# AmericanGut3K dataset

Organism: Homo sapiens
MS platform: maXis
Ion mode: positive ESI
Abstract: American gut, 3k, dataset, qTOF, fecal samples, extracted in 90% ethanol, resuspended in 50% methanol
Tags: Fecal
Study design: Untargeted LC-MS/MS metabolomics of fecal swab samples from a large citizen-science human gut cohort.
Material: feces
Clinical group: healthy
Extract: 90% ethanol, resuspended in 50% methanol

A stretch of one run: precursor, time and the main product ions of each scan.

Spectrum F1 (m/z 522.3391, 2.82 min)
over 15%:
520.332,504.311,503.306,177.112,133.086,89.059
up to 15%:
522.347,520.253,505.312,459.282,415.257,353.216,327.200,310.196,309.190,265.168,221.139,175.097,134.087,131.070,90.061,87.042

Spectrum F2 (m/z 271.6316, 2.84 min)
over 15%:
265.106,251.069,250.115,250.072,249.127,241.032,234.074,233.074,229.054,227.102,225.114,219.042,218.103,208.059,207.051,189.044,183.082,180.059,161.065,156.008,142.951,139.051,138.043,116.072

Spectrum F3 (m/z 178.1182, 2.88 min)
over 15%:
178.122
up to 15%:
172.953,153.926,119.052,118.922,114.970,91.055

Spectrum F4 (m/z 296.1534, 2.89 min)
over 15%:
296.153,259.093,136.062,96.996
up to 15%:
272.022,263.163,260.007,255.092,251.081,230.862,216.024,202.973,193.119,167.105,134.961,133.900,133.084,123.021,104.991

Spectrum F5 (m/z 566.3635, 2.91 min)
over 15%:
564.359,547.332,133.085,89.059
up to 15%:
566.366,549.330,548.338,503.310,309.194,221.141,177.113,134.088,107.072,87.044

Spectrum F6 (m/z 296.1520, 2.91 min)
over 15%:
296.151,155.067
up to 15%:
293.140,291.106,270.805,261.100,259.879,259.145,252.181,250.934,229.040,164.052,159.971,133.031,109.096,89.064,83.021

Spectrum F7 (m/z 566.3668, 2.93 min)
over 15%:
564.359,548.333,547.330,177.110,133.085,89.059
up to 15%:
566.374,563.321,550.340,549.343,547.260,546.696,529.255,524.993,522.439,450.922,448.846,353.221,351.970,327.202,310.191,265.166,248.871,221.139,178.114,175.094,117.092,87.043

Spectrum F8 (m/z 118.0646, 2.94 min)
over 15%:
118.085,118.065
up to 15%:
117.977,117.058

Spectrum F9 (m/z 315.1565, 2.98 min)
over 15%:
315.158
up to 15%:
307.169,293.143,287.188,278.917,277.097,271.121,263.960,251.851,251.083,240.108,235.029,233.069,228.889,227.106,207.092,207.050,198.933,189.038,183.085,175.094,166.090,163.029,149.057,144.073,137.064,133.086,89.059

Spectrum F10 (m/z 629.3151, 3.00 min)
over 15%:
629.319,627.320
up to 15%:
627.229,626.747,626.217,621.333,608.224,570.422,570.325,569.326,569.043,567.403,555.896,533.485,510.737,495.965,480.831,428.165,350.940,349.060,331.155,325.178,245.121,210.081,133.093

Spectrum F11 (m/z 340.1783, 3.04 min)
over 15%:
340.179
up to 15%:
338.177,330.203,329.685,324.102,311.180,301.190,301.067,295.136,287.040,268.068,266.952,265.051,241.074,231.986,225.079,220.956,197.134,177.112,155.071,144.079,138.043,134.083,133.084,89.061,89.039,87.041,80.946

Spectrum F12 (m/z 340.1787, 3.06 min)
over 15%:
340.178
up to 15%:
338.271,338.168,334.964,334.344,332.915,330.197,329.686,327.135,296.910,287.151,282.900,278.884,248.942,242.121,219.085,207.085,193.894,167.016,154.045,144.076,135.120,133.085,124.009,90.063,89.057
